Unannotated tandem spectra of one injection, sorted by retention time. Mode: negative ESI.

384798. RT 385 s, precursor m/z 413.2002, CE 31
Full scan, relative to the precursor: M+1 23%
25-60%: 112.951 114.001 165.044 173.969 180.958 184.977 204.988 207.007 216.974 221.022 228.990 240.977 245.005 258.997 278.981 285.187 287.012 287.974 292.976 306.952 312.992 336.977 339.255 352.980 353.915 354.992 | above 60% of base peak: 290.975 334.972

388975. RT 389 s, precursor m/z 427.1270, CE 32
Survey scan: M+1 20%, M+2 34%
below 5%: 367.126 370.116 371.178 391.238 | 5-25%: 367.156 370.174 | above 60% of base peak: 369.172

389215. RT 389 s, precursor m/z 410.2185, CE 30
25-60%: 114.977 153.052 154.989 162.828 197.113 227.999 232.008 242.994 245.064 260.997 267.990 268.965 274.989 290.943 296.096 305.111 323.260 330.987 352.972 369.142 375.188 377.193 390.945 402.715 | above 60% of base peak: 194.983 264.958 350.987 374.244

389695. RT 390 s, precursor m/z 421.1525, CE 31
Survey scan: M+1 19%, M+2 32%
below 5%: 212.959 239.001 310.952 312.065 336.978 356.996 367.212 | 5-25%: 138.996 188.109 190.992 218.984 246.996 278.975 288.891 298.982 302.989 311.953 320.979 328.984 332.998 334.990 340.937 342.978 360.999 367.013 375.244 400.985 | above 60% of base peak: 367.156

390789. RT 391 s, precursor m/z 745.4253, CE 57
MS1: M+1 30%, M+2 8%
below 5%: 257.056 367.146 369.226 370.825 374.172 | 5-25%: 371.113 371.169 372.172 | above 60% of base peak: 369.170 370.175

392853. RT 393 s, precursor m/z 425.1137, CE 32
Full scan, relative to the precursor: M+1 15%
below 5%: 371.169 386.970 | 5-25%: 368.154 370.170 390.239 | 25-60%: 367.154 | above 60% of base peak: 369.170

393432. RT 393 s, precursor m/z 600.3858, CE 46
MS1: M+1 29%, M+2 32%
5-25%: 112.987 175.038 215.074 228.989 238.988 249.988 254.990 260.970 264.988 330.996 359.937 360.947 386.997 404.918 427.078 427.130 464.983 | 25-60%: 114.902 129.104 159.026 338.992 346.339 358.973 360.981 368.970 385.005 | above 60% of base peak: 367.157 369.169

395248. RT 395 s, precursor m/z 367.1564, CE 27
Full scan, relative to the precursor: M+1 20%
below 5%: 165.143 165.863 195.153 216.994 222.042 254.965 281.979 304.994 330.974 331.070 | above 60% of base peak: 367.155

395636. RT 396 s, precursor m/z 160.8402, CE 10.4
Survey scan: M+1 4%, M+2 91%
below 5%: 155.306 | 5-25%: 135.042 | above 60% of base peak: 160.841

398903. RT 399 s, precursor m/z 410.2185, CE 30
25-60%: 152.993 153.109 180.954 201.161 216.989 219.166 223.000 232.994 235.168 238.985 240.978 242.942 254.972 292.174 306.950 322.978 332.996 350.943 352.979 355.157 369.933 370.999 371.932 375.250 393.966 | above 60% of base peak: 264.989 304.978 374.239

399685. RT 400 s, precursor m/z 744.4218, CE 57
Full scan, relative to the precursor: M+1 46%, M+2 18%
below 5%: 368.159 | 5-25%: 370.172 371.168 | above 60% of base peak: 369.171

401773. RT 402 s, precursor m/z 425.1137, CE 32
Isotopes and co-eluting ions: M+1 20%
below 5%: 220.986 278.982 313.148 390.237 | 5-25%: 368.156 370.171 | above 60% of base peak: 367.154 369.170

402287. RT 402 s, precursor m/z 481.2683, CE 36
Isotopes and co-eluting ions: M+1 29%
5-25%: 109.021 112.902 112.985 114.068 124.039 176.898 182.988 272.987 276.968 292.961 307.002 316.963 338.989 368.153 403.076 403.125 442.946 448.272 448.292 462.981 | 25-60%: 170.883 174.880 208.857 340.982 405.131 | above 60% of base peak: 172.878 367.150 369.167

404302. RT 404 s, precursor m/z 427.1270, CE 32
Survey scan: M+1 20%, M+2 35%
below 5%: 125.094 205.138 262.952 266.981 370.108 | 5-25%: 367.151 370.173 371.174 | above 60% of base peak: 369.171

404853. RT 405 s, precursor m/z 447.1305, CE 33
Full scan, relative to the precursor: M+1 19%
below 5%: 112.988 136.976 149.981 158.999 161.000 178.993 236.992 240.982 254.983 266.977 271.036 286.996 290.981 295.019 300.180 302.982 306.974 311.008 320.990 324.992 340.983 363.205 402.298 410.969 | 5-25%: 158.924 386.304 | 25-60%: 148.999 | above 60% of base peak: 447.131

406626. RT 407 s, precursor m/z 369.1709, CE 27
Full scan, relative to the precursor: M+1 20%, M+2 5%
below 5%: 184.221 222.175 226.992 231.053 266.987 269.982 270.979 304.975 313.148 348.982 | above 60% of base peak: 369.171

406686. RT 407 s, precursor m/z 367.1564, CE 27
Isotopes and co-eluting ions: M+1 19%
below 5%: 142.994 146.124 159.862 278.986 288.992 301.043 304.005 304.988 307.131 307.956 308.948 310.204 328.984 329.974 334.901 348.996 | above 60% of base peak: 367.157

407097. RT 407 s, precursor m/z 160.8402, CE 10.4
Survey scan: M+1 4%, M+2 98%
5-25%: 116.923 118.911 132.978 | above 60% of base peak: 160.840

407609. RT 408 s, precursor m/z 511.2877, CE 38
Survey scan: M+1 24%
below 5%: 120.975 123.043 166.987 205.102 259.999 264.990 274.950 289.010 370.989 | 5-25%: 146.985 238.964 258.942 264.967 291.223 302.975 302.990 320.967 322.991 326.920 327.000 328.998 330.975 369.144 386.983 397.205 410.985 | 25-60%: 113.022 | above 60% of base peak: 511.289

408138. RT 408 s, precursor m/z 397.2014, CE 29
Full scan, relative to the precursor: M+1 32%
below 5%: 108.989 127.860 137.093 145.012 157.012 160.835 172.967 236.002 250.958 252.992 266.982 285.155 313.007 317.004 340.983 358.992 376.979 378.978 | 5-25%: 113.022 216.043 272.001 290.984 292.984 318.980 328.963 340.963 346.089 | above 60% of base peak: 397.197

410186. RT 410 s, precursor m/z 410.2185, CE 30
25-60%: 112.975 113.062 139.888 150.861 200.989 206.975 234.970 235.164 254.950 255.028 272.000 301.180 302.985 331.993 350.975 367.073 370.975 371.185 374.222 375.244 390.960 | above 60% of base peak: 113.025 167.009 196.986 202.988 244.983 312.985 352.982

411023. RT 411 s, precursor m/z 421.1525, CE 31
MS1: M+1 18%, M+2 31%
below 5%: 124.994 193.046 329.153 | 5-25%: 108.047 130.982 166.991 202.013 222.976 230.986 248.993 266.957 266.981 268.983 278.978 298.979 314.984 322.978 354.985 356.951 361.232 361.960 362.948 362.996 364.981 367.096 367.206 375.250 | above 60% of base peak: 367.157

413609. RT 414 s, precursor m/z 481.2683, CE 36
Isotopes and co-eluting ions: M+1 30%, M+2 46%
25-60%: 101.055 113.022 139.879 196.985 199.172 208.858 210.855 232.989 246.996 262.997 280.980 284.940 290.941 301.121 304.994 338.978 356.976 358.999 368.168 397.234 401.068 403.119 405.128 | above 60% of base peak: 170.881 172.879 318.977 367.149 369.169

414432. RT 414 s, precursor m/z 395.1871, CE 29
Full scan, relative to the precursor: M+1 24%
below 5%: 102.945 141.996 166.984 238.033 278.127 302.973 312.957 326.986 340.951 341.003 | 5-25%: 113.021 116.010 131.006 142.992 227.999 240.981 252.988 268.979 278.988 290.979 318.207 328.978 330.987 354.998 356.978 376.916 378.976 | above 60% of base peak: 395.186

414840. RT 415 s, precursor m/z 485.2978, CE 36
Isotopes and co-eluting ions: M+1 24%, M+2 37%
5-25%: 112.984 124.898 166.991 181.152 199.028 201.103 205.008 263.969 278.966 290.986 294.983 302.980 305.007 318.979 320.987 343.029 369.107 370.122 380.971 405.101 405.130 406.975 413.202 427.227 | 25-60%: 367.160 369.132 370.177 | above 60% of base peak: 369.169

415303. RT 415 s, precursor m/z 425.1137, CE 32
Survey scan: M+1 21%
below 5%: 284.948 304.985 318.976 332.976 342.998 371.166 404.977 406.962 | 5-25%: 370.171 | 25-60%: 368.159 | above 60% of base peak: 367.156 369.172

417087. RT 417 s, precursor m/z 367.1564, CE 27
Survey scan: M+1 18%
below 5%: 150.146 158.065 160.798 161.005 214.985 253.974 260.046 268.984 280.998 313.142 328.982 329.311 340.961 348.985 364.170 | above 60% of base peak: 367.156

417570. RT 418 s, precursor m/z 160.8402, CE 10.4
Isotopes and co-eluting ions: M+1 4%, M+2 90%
below 5%: 132.036 | 5-25%: 116.904 116.923 132.020 148.051 156.185 | 25-60%: 124.971 | above 60% of base peak: 160.841

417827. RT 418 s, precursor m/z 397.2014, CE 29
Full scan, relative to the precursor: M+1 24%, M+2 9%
below 5%: 112.985 113.022 117.019 126.044 182.984 192.989 229.010 231.005 238.996 244.987 253.006 260.968 263.069 271.019 272.998 290.983 316.955 318.978 330.987 338.948 340.995 358.992 | 5-25%: 112.010 210.998 246.979 251.985 277.959 | above 60% of base peak: 397.200

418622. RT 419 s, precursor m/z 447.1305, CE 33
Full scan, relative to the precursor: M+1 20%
below 5%: 112.984 115.075 154.872 155.003 158.927 177.867 179.008 181.051 189.115 198.980 216.968 224.981 240.966 266.985 273.957 290.987 300.983 302.986 331.205 336.982 346.961 347.080 386.299 417.116 431.103 433.093 | 25-60%: 148.998 | above 60% of base peak: 447.130

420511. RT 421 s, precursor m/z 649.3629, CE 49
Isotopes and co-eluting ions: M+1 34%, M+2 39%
below 5%: 167.054 209.091 600.262 601.305 602.370 | 5-25%: 599.265 601.372 | 25-60%: 600.374 | above 60% of base peak: 166.053 599.370

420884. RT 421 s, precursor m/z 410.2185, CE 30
25-60%: 130.994 245.079 256.983 258.993 260.940 278.988 284.976 310.124 314.990 324.940 340.968 348.989 351.974 352.961 357.193 374.248 390.986 | above 60% of base peak: 141.868 175.110 191.031 192.989 264.984 266.988 267.004 290.011 330.204 351.009 372.993

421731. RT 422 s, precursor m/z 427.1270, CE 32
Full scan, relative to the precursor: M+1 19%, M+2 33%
below 5%: 175.873 176.989 194.988 223.005 228.988 251.008 256.967 261.750 264.984 270.997 272.977 280.971 283.030 300.985 367.968 368.154 371.173 387.066 | 5-25%: 367.155 370.165 372.168 | above 60% of base peak: 369.170

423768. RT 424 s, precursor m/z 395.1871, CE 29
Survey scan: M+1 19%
below 5%: 132.922 134.989 175.054 190.992 204.973 216.963 229.010 240.987 258.976 261.000 266.987 269.973 276.996 279.156 282.002 286.988 287.149 288.978 294.949 327.140 340.146 369.961 379.165 381.173 | 5-25%: 199.168 309.183 377.236 | above 60% of base peak: 395.187

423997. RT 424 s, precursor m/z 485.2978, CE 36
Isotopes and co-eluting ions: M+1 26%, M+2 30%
5-25%: 208.164 370.168 | 25-60%: 143.040 157.047 166.075 193.004 199.171 201.983 204.983 205.023 220.942 226.110 242.993 248.990 278.984 286.005 290.983 317.005 320.975 367.144 382.972 397.978 399.285 400.294 447.006 | above 60% of base peak: 266.986 302.975 369.174

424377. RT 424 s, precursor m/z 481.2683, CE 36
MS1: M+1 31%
25-60%: 112.987 113.022 115.029 115.067 157.171 176.993 192.990 194.040 199.167 204.983 268.982 270.997 276.967 332.224 336.370 337.002 380.978 429.295 446.277 | above 60% of base peak: 170.883 296.995 318.984 367.150 369.168 397.269 399.288 447.309 448.309

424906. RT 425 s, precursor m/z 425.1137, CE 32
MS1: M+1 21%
below 5%: 118.982 205.048 206.977 270.972 273.121 276.973 290.961 290.985 302.986 307.988 317.003 338.998 342.963 346.980 364.977 368.974 371.189 378.984 381.190 384.964 406.982 | 5-25%: 367.093 368.109 368.159 370.174 390.231 | above 60% of base peak: 367.156 369.170

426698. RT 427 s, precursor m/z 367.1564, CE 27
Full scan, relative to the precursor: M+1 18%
below 5%: 122.987 156.859 163.042 169.140 195.007 216.994 226.996 231.074 237.035 254.985 276.979 287.008 304.970 306.980 313.145 347.994 348.978 | above 60% of base peak: 367.155

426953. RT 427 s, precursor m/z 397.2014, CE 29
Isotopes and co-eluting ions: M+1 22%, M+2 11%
below 5%: 112.984 135.023 139.984 154.980 200.989 202.983 205.000 234.997 238.006 240.995 244.987 257.168 272.995 282.997 288.953 292.985 296.822 299.015 318.147 318.180 339.152 340.988 356.923 360.992 378.978 | 5-25%: 132.981 170.975 | above 60% of base peak: 397.199

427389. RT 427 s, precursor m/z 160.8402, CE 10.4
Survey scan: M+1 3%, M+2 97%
25-60%: 140.952 | above 60% of base peak: 116.923

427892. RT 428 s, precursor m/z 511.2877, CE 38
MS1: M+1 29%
5-25%: 112.984 127.035 142.992 146.024 157.009 198.975 219.097 246.997 247.984 266.984 278.976 284.993 290.984 296.986 299.167 305.001 312.991 314.982 319.001 319.217 329.978 344.988 346.954 349.001 393.234 395.188 | above 60% of base peak: 113.022 511.284

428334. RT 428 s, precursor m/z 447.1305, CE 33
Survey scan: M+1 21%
below 5%: 115.075 144.995 154.993 164.998 179.986 228.973 230.979 281.006 283.074 285.016 310.977 330.240 340.984 344.962 364.983 366.973 370.932 385.286 408.987 417.104 431.101 432.102 | 5-25%: 179.006 264.990 304.972 386.305 | 25-60%: 148.999 | above 60% of base peak: 447.129

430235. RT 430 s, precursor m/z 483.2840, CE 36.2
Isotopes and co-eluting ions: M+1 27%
5-25%: 178.095 187.000 192.989 242.974 249.124 306.973 332.236 367.162 369.150 369.170 378.982 406.135 | 25-60%: 115.074 115.957 170.988 210.973 230.984 290.988 302.983 335.010 340.937 352.981 399.286 400.246 400.283 448.214 | above 60% of base peak: 331.227 448.303

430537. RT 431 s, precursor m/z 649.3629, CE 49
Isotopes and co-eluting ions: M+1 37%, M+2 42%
below 5%: 113.018 118.973 120.990 146.930 167.029 167.053 261.318 268.806 293.944 297.993 303.159 333.015 343.981 370.980 387.989 425.007 438.995 448.032 600.268 602.360 | 5-25%: 168.051 601.309 601.376 | 25-60%: 600.371 | above 60% of base peak: 166.052 599.369

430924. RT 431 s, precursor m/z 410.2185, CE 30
25-60%: 113.022 114.995 136.043 192.989 242.982 254.967 255.989 258.975 262.996 268.982 276.985 281.002 282.003 302.985 303.003 303.987 313.056 322.991 330.201 344.961 350.971 351.980 355.223 357.219 374.224 374.239 | above 60% of base peak: 112.989 390.982

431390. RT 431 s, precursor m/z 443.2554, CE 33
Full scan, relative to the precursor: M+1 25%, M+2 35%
5-25%: 113.019 192.918 201.829 210.993 236.993 246.982 251.008 252.987 271.206 287.184 299.201 326.970 329.216 338.976 340.977 358.240 359.254 366.999 367.150 369.177 384.952 385.183 | 25-60%: 149.001 204.990 306.974 318.981 408.276 | above 60% of base peak: 407.277

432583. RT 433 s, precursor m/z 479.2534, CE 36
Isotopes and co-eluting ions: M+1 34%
5-25%: 113.025 182.984 206.852 208.849 212.992 236.994 252.984 262.998 266.980 275.014 285.981 290.985 322.992 326.988 330.212 330.983 353.978 380.977 397.272 399.293 446.295 | 25-60%: 115.040 172.877 254.975 331.228 367.145 395.250 | above 60% of base peak: 170.883

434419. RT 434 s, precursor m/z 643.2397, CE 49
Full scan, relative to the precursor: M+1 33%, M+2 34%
5-25%: 114.024 271.984 376.958 587.230 | 25-60%: 197.020 266.993 284.993 304.119 331.057 337.979 390.999 408.218 410.989 447.132 471.009 507.165 538.071 578.118 | above 60% of base peak: 113.021 143.046 193.837 238.990 256.120 263.099 452.277 540.295 578.209 592.149

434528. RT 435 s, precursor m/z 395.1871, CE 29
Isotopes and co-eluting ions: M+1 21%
below 5%: 106.989 113.025 127.864 173.859 176.134 198.989 210.958 227.999 228.988 251.979 252.002 269.932 273.749 286.989 290.949 296.948 296.978 310.952 323.987 334.966 334.987 354.969 356.976 368.976 376.971 376.993 | 5-25%: 162.988 | above 60% of base peak: 395.185

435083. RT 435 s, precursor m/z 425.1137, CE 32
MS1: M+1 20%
below 5%: 134.993 148.050 158.970 180.955 180.987 192.980 214.978 234.960 244.986 290.986 307.982 310.123 315.989 318.974 338.983 340.975 353.014 364.988 366.989 368.970 370.111 399.995 406.967 | 5-25%: 368.124 368.158 370.171 | above 60% of base peak: 367.155 369.169

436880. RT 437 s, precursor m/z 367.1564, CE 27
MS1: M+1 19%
below 5%: 115.037 116.926 118.965 132.990 163.843 164.869 166.962 169.072 218.987 227.148 228.041 238.092 252.982 254.968 308.993 325.003 328.976 354.155 | 5-25%: 159.830 | above 60% of base peak: 367.154

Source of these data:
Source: Homo sapiens
Instrument: Agilent 6550 QTOF
Preparation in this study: Chloroform-methanol (2:1) extraction split into aqueous and organic fractions, reconstituted in methanol-water with reserpine internal standard; HILIC and RPLC on Agilent 6550 Q-TOF, positive and negative ionization.
Material: follicular fluid
Method: RPLC negative mode
Sample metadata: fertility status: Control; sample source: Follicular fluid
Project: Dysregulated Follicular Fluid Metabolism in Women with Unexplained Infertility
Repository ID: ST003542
